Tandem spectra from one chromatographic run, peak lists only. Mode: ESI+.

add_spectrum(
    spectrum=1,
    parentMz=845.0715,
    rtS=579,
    mass=[819.5308, 819.8616, 820.1978, 820.5303, 820.8629, 843.5551, 845.0712],
    intensity=[4, 6, 5, 2, 1, 5, 100]
)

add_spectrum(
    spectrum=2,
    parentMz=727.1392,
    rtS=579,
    mass=[123.0397, 209.0764, 237.1042, 253.1023, 320.8584, 690.1915, 690.4424, 711.9478, 712.2001, 712.4539, 712.7034, 712.9527, 723.4598, 723.7081, 723.7726, 723.9562, 724.1143, 724.2073, 724.4575, 724.7828, 725.4465, 727.1400],
    intensity=[1, 1, 1, 1, 1, 1, 1, 2, 3, 3, 1, 1, 2, 3, 1, 1, 1, 1, 1, 1, 1, 100]
)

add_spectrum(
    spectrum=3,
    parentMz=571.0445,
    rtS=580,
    mass=[123.0398, 137.0530, 138.0637, 153.0504, 163.0691, 164.0764, 165.0515, 177.0862, 181.0797, 193.0806, 195.0952, 197.0745, 200.9469, 209.0756, 211.0899, 221.1087, 223.0902, 226.9528, 235.1234, 237.1061, 251.1218, 253.1017, 255.1157, 267.1162, 269.1302, 295.1367, 311.1405, 325.1599, 569.2546, 569.3040, 571.0436],
    intensity=[3, 2, 1, 1, 1, 1, 1, 1, 3, 2, 3, 2, 1, 2, 1, 2, 1, 1, 1, 2, 1, 1, 1, 2, 1, 1, 1, 1, 1, 2, 100]
)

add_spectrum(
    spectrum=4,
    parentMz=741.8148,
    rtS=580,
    mass=[123.0395, 137.0572, 181.0804, 200.9495, 237.1030, 255.1175, 336.9213, 697.4534, 697.7889, 698.1235, 701.1939, 711.9549, 712.1957, 722.9612, 723.2049, 723.4568, 723.7078, 738.4559, 738.7827, 739.0014, 739.1275, 739.4397, 739.4905, 739.7758, 741.8153],
    intensity=[1, 1, 1, 1, 1, 1, 1, 1, 1, 1, 1, 1, 1, 1, 2, 2, 1, 1, 1, 1, 1, 1, 1, 1, 100]
)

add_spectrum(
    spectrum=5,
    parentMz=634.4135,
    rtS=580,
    mass=[123.0391, 158.9614, 181.0778, 197.0753, 226.9471, 237.1042, 329.1506, 389.2476, 620.3918, 620.6420, 620.8936, 621.1409, 631.3986, 631.5204, 631.6467, 631.8984, 632.1490, 632.3989, 632.6518, 632.8878, 634.4138],
    intensity=[1, 1, 1, 1, 1, 1, 1, 1, 3, 3, 1, 1, 15, 1, 17, 12, 8, 4, 1, 1, 100]
)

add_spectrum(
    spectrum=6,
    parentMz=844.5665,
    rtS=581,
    mass=[790.1750, 790.5074, 790.8470, 804.8450, 805.1832, 819.5253, 819.8585, 820.1933, 820.5271, 820.8629, 844.5662],
    intensity=[1, 1, 1, 1, 1, 5, 7, 6, 3, 1, 100]
)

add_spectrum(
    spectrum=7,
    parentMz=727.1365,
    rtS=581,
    mass=[123.0386, 137.0529, 193.0796, 237.1038, 251.1199, 255.1160, 320.8564, 329.1516, 683.1085, 685.4228, 689.9363, 690.1839, 690.4351, 690.6856, 711.9456, 712.1953, 712.4445, 712.6969, 723.4538, 723.7040, 723.9509, 724.2040, 724.4372, 725.1006, 725.3477, 725.4371, 727.1361],
    intensity=[1, 1, 1, 1, 1, 1, 1, 1, 1, 1, 1, 2, 1, 1, 1, 2, 2, 2, 1, 1, 1, 1, 1, 1, 1, 1, 100]
)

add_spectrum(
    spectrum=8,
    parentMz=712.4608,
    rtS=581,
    mass=[123.0397, 137.0537, 181.0792, 197.0739, 663.7600, 679.1744, 679.4224, 700.9426, 701.1903, 709.4415, 712.4608],
    intensity=[1, 1, 1, 1, 1, 1, 1, 1, 1, 1, 100]
)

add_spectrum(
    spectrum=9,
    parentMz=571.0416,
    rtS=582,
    mass=[121.0607, 123.0393, 137.0532, 158.9610, 177.0832, 179.0640, 181.0779, 183.0571, 184.8808, 193.0792, 195.0945, 197.0732, 200.9488, 209.0736, 211.0866, 221.1141, 223.0892, 226.9482, 237.1055, 252.8719, 253.0993, 253.1355, 255.1156, 265.0965, 295.1481, 311.1418, 323.1381, 369.1818, 568.3628, 569.2462, 569.2953, 569.4570, 571.0412],
    intensity=[1, 5, 1, 1, 1, 2, 2, 2, 1, 2, 2, 3, 2, 1, 1, 1, 1, 1, 2, 1, 1, 1, 2, 1, 2, 1, 1, 1, 1, 1, 4, 1, 100]
)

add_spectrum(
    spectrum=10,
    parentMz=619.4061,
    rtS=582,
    mass=[137.0550, 181.0798, 197.0764, 209.0717, 289.9366, 331.9479, 393.9641, 413.9659, 415.9633, 447.2794, 455.9809, 475.9834, 477.9824, 539.9975, 540.9933, 558.0090, 616.3807, 616.6293, 616.8851, 617.3711, 617.4520, 617.4889, 619.4057],
    intensity=[1, 1, 1, 1, 1, 1, 2, 1, 2, 1, 2, 2, 5, 10, 1, 3, 1, 1, 2, 1, 1, 1, 100]
)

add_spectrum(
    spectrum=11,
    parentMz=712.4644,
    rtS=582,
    mass=[123.0401, 137.0544, 181.0798, 200.9497, 447.2757, 668.4287, 678.9303, 679.1810, 679.4341, 700.9425, 701.1921, 709.4487, 710.7628, 712.4623],
    intensity=[1, 1, 1, 1, 1, 1, 1, 1, 1, 1, 1, 1, 1, 100]
)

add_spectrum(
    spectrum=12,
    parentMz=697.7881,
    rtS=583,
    mass=[123.0383, 181.0834, 195.0952, 226.9464, 237.1037, 255.1174, 668.1765, 678.1140, 678.9298, 679.1766, 679.4303, 679.6867, 679.9306, 694.7593, 695.1024, 695.3413, 697.7875],
    intensity=[1, 1, 1, 1, 1, 1, 1, 1, 4, 5, 5, 2, 1, 1, 1, 1, 100]
)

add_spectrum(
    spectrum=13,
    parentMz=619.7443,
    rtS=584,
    mass=[123.0401, 197.0769, 289.9391, 291.9336, 331.9545, 351.9561, 393.9675, 413.9738, 415.9691, 455.9853, 457.9810, 475.9890, 477.9862, 540.0016, 541.0021, 558.0122, 616.3896, 616.6410, 616.8912, 617.1398, 617.3917, 617.4981, 619.7432],
    intensity=[1, 1, 1, 1, 2, 1, 2, 1, 1, 2, 1, 2, 4, 11, 1, 3, 1, 1, 2, 1, 1, 1, 100]
)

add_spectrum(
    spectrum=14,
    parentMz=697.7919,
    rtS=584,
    mass=[123.0394, 158.9631, 226.9475, 255.1180, 668.1749, 668.4314, 678.9316, 679.1823, 679.4343, 679.6868, 679.9315, 695.4244, 697.7912],
    intensity=[1, 1, 1, 1, 1, 1, 5, 6, 5, 2, 1, 1, 100]
)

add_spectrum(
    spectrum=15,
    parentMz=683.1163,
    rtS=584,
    mass=[123.0411, 181.0825, 195.0971, 197.0744, 209.0761, 251.1232, 646.1584, 663.4345, 667.9256, 668.1758, 668.4299, 668.6783, 668.9303, 679.1840, 679.4334, 679.6852, 679.9379, 680.0968, 680.1889, 680.4263, 680.6779, 680.9146, 683.1161],
    intensity=[1, 1, 1, 1, 1, 1, 1, 1, 4, 6, 5, 2, 1, 1, 6, 6, 4, 1, 1, 1, 1, 1, 100]
)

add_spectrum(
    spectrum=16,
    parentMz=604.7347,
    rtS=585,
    mass=[123.0405, 137.0563, 165.0486, 181.0813, 197.0774, 200.9492, 209.0759, 211.0951, 221.1133, 237.1088, 251.1230, 255.1195, 265.1015, 329.1562, 336.9221, 341.1561, 543.4680, 544.4695, 587.3777, 587.8759, 601.4727, 602.5123, 604.7333],
    intensity=[2, 1, 1, 1, 1, 6, 1, 1, 1, 1, 1, 2, 1, 1, 1, 1, 2, 1, 1, 1, 3, 1, 100]
)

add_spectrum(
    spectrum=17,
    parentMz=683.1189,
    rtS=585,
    mass=[181.0815, 195.0979, 255.1194, 646.4135, 667.9263, 668.1786, 668.4291, 668.6802, 668.9297, 679.1875, 679.4366, 679.6862, 679.9363, 680.1891, 680.4307, 680.6700, 680.9232, 683.1182],
    intensity=[1, 1, 1, 1, 3, 5, 4, 2, 1, 1, 4, 5, 3, 1, 1, 1, 1, 100]
)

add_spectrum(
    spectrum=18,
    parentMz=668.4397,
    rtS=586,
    mass=[123.0406, 181.0785, 193.0827, 195.0971, 197.0764, 200.9489, 221.1105, 226.9496, 235.1263, 237.1070, 253.0976, 255.1181, 293.1354, 295.1472, 619.7485, 620.0829, 648.7608, 656.9174, 657.1665, 657.4171, 665.4172, 665.7547, 668.4402],
    intensity=[1, 1, 1, 1, 1, 1, 1, 1, 1, 1, 1, 1, 1, 1, 1, 1, 1, 1, 1, 1, 1, 1, 100]
)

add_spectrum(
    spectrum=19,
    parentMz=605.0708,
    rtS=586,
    mass=[123.0392, 137.0560, 181.0830, 191.0658, 195.0975, 197.0748, 200.9501, 209.0776, 211.0935, 235.1287, 253.1018, 269.1338, 313.1591, 329.1543, 487.4048, 543.4763, 587.3802, 587.6313, 601.4781, 602.4363, 602.4771, 602.5236, 603.3308, 603.4905, 605.0698],
    intensity=[1, 1, 1, 1, 1, 2, 5, 1, 1, 1, 1, 1, 1, 1, 1, 2, 1, 1, 1, 1, 1, 1, 1, 2, 100]
)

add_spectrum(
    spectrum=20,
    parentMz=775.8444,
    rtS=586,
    mass=[123.0421, 197.0753, 200.9502, 336.9295, 341.1546, 697.7988, 726.8141, 727.1489, 727.4844, 731.8165, 738.2245, 759.4840, 759.7377, 759.9869, 760.2325, 760.4860, 760.8351, 772.4792, 772.8171, 773.1611, 773.4034, 773.5033, 773.8133, 775.8430],
    intensity=[1, 1, 1, 1, 1, 1, 1, 1, 1, 1, 1, 1, 1, 1, 1, 1, 1, 1, 1, 1, 1, 1, 1, 100]
)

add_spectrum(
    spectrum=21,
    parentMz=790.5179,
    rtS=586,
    mass=[123.0399, 137.0583, 181.0807, 193.0802, 197.0781, 209.0766, 226.9490, 311.1438, 325.1585, 425.2073, 731.8179, 732.1572, 746.1592, 746.4915, 746.8248, 747.1610, 748.9762, 759.7354, 770.4916, 770.9888, 775.5127, 775.8398, 786.8198, 787.0490, 787.1602, 787.4927, 787.6116, 787.8268, 788.4789, 788.8150, 790.5182],
    intensity=[1, 1, 1, 1, 1, 1, 1, 1, 1, 1, 1, 1, 4, 3, 3, 1, 1, 1, 1, 1, 1, 1, 1, 1, 2, 2, 1, 1, 1, 1, 100]
)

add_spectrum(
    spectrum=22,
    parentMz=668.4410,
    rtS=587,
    mass=[123.0395, 158.9628, 195.0964, 197.0746, 200.9530, 309.1658, 635.1567, 656.9194, 657.1701, 665.7499, 668.4409],
    intensity=[1, 1, 1, 1, 1, 1, 1, 2, 1, 1, 100]
)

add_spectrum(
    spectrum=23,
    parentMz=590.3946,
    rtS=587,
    mass=[123.0403, 181.0826, 252.8732, 271.1121, 529.4523, 587.3792, 587.5438, 587.6282, 587.8773, 588.1292, 588.3818, 588.5469, 590.3934],
    intensity=[2, 2, 2, 1, 2, 6, 41, 7, 5, 3, 2, 17, 100]
)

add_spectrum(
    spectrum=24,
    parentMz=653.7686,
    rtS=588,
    mass=[123.0402, 137.0552, 181.0812, 193.0796, 195.0972, 197.0749, 209.0780, 237.1077, 253.1028, 295.1454, 605.4075, 634.0791, 634.9088, 635.1609, 635.4095, 635.6592, 635.9069, 650.7529, 651.0805, 651.4138, 653.7668],
    intensity=[2, 1, 1, 1, 1, 1, 1, 1, 1, 1, 1, 1, 5, 5, 3, 2, 1, 1, 1, 1, 100]
)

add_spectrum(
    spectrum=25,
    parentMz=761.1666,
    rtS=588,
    mass=[123.0416, 193.0849, 226.9469, 255.1193, 712.4642, 712.8008, 726.7222, 748.7230, 748.9747, 757.4885, 758.4755, 759.1426, 759.4803, 759.6013, 761.1667],
    intensity=[1, 1, 1, 1, 1, 1, 1, 1, 1, 1, 1, 1, 2, 1, 100]
)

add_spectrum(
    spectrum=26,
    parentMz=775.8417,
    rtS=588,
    mass=[123.0399, 197.0764, 200.9489, 211.0915, 226.9485, 683.1140, 731.4756, 731.8120, 732.1569, 732.4863, 737.7115, 759.7210, 759.9839, 760.2312, 772.1542, 772.4783, 772.8132, 773.1537, 773.3958, 773.5850, 773.8080, 774.1467, 775.8414],
    intensity=[1, 1, 1, 1, 1, 1, 1, 2, 1, 1, 1, 1, 1, 1, 1, 2, 1, 1, 1, 1, 1, 1, 100]
)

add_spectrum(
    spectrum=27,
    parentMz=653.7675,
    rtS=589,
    mass=[123.0403, 137.0548, 165.0505, 197.0731, 634.9066, 635.1582, 635.4063, 635.6582, 635.9150, 653.7667],
    intensity=[1, 1, 1, 1, 3, 4, 4, 2, 1, 100]
)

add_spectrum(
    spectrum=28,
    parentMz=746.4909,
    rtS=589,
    mass=[123.0399, 181.0816, 197.0759, 200.9501, 226.9476, 255.1176, 336.9232, 697.7882, 715.7063, 715.9641, 726.4621, 726.7127, 726.9641, 727.2139, 727.4682, 727.7195, 742.8147, 743.4717, 744.4542, 744.9777, 746.4902],
    intensity=[1, 1, 1, 1, 1, 1, 1, 1, 1, 1, 2, 3, 2, 2, 1, 1, 1, 1, 1, 1, 100]
)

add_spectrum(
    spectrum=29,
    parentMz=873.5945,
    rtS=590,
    mass=[824.5399, 824.8711, 853.5544, 853.8901, 854.2245, 854.5546, 854.8962, 869.5652, 870.2230, 870.5458, 870.8836, 871.2186, 873.5939],
    intensity=[1, 1, 3, 4, 3, 1, 1, 1, 1, 1, 1, 1, 100]
)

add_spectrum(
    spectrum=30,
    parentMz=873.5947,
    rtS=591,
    mass=[824.5374, 824.8695, 853.5569, 853.8939, 854.2227, 854.5538, 870.2169, 870.5505, 870.8826, 873.5941],
    intensity=[1, 1, 2, 3, 2, 1, 1, 1, 1, 100]
)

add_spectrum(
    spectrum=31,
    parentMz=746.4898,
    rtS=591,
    mass=[123.0400, 197.0750, 200.9499, 226.9478, 336.9191, 702.4595, 715.7023, 715.9626, 726.4642, 726.7125, 726.9653, 727.2101, 727.4672, 743.4625, 743.5634, 743.6066, 744.4571, 744.7139, 744.9672, 746.4897],
    intensity=[1, 1, 2, 1, 1, 1, 1, 1, 2, 3, 3, 1, 1, 1, 1, 1, 1, 1, 1, 100]
)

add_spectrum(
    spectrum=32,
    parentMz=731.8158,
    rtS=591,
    mass=[123.0394, 197.0753, 226.9477, 329.1524, 682.7755, 683.1132, 683.4470, 715.4527, 715.7022, 715.9584, 716.2087, 716.4608, 728.4870, 729.4890, 729.5700, 731.8146],
    intensity=[1, 1, 1, 1, 1, 1, 1, 3, 3, 3, 2, 1, 1, 1, 1, 100]
)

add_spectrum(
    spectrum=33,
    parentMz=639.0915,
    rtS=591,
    mass=[123.0410, 137.0555, 181.0807, 197.0784, 200.9502, 223.0913, 237.1070, 323.1415, 590.3916, 623.9007, 624.1492, 624.4023, 624.6564, 635.1649, 635.4070, 635.6570, 635.9078, 636.1580, 636.4000, 636.6496, 636.8970, 637.3123, 639.0907],
    intensity=[1, 1, 1, 1, 1, 1, 1, 1, 1, 3, 4, 3, 1, 1, 3, 7, 3, 1, 1, 1, 1, 1, 100]
)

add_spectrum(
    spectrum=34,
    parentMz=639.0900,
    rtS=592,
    mass=[123.0398, 137.0559, 181.0808, 197.0759, 221.1141, 237.1081, 283.2588, 329.1533, 623.8983, 624.1473, 624.3988, 624.6534, 635.1552, 635.4092, 635.6567, 635.9095, 636.0673, 636.1603, 636.3967, 636.6509, 636.8881, 637.3805, 639.0894],
    intensity=[2, 1, 1, 1, 1, 1, 1, 1, 3, 3, 3, 2, 1, 3, 6, 2, 1, 2, 1, 1, 1, 1, 100]
)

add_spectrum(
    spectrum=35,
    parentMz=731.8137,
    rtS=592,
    mass=[123.0401, 226.9498, 715.4518, 715.7064, 715.9534, 716.2054, 716.4631, 731.8132],
    intensity=[1, 1, 2, 3, 2, 1, 1, 100]
)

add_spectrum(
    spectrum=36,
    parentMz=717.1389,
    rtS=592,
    mass=[123.0398, 137.0545, 181.0813, 197.0761, 668.4370, 682.4346, 683.1879, 697.7905, 704.4488, 704.6971, 704.9488, 705.2003, 715.4538, 715.5420, 715.6208, 717.1382],
    intensity=[1, 1, 1, 1, 1, 1, 1, 1, 3, 2, 2, 1, 8, 1, 1, 100]
)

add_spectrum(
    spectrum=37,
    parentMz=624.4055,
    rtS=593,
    mass=[393.9649, 477.9843, 540.0018, 622.0220, 624.4106],
    intensity=[3, 4, 11, 100, 55]
)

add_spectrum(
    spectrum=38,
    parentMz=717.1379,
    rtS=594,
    mass=[123.0394, 181.0815, 682.4357, 682.6865, 682.9352, 704.4452, 704.6947, 704.9486, 705.1977, 705.4442, 715.4553, 715.5703, 717.1373],
    intensity=[1, 1, 1, 1, 1, 1, 3, 2, 1, 1, 5, 1, 100]
)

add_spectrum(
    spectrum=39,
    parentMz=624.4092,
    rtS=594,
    mass=[477.9828, 539.9997, 558.0116, 622.0210, 624.4106],
    intensity=[5, 11, 3, 100, 81]
)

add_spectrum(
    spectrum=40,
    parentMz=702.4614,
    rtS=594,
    mass=[123.0391, 137.0539, 181.0797, 195.0984, 197.0756, 226.9473, 255.1155, 329.1557, 653.7600, 654.0996, 671.6744, 682.4344, 682.6829, 682.7770, 682.9358, 683.1094, 683.1859, 683.4412, 683.6864, 698.9828, 699.4800, 699.7836, 699.9867, 700.4410, 700.6871, 700.9417, 702.4619],
    intensity=[1, 1, 1, 1, 1, 2, 1, 1, 1, 1, 1, 3, 4, 1, 3, 1, 2, 2, 1, 3, 3, 1, 1, 2, 3, 1, 100]
)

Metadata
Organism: Mus musculus
Acquired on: maXis
Preparation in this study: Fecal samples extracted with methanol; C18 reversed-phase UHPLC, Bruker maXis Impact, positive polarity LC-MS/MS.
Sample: extract: methanol; method: C18 RP-UHPLC, positive mode, maXis Impact; material: feces
Dataset: SEED Mouse Fecal
Repository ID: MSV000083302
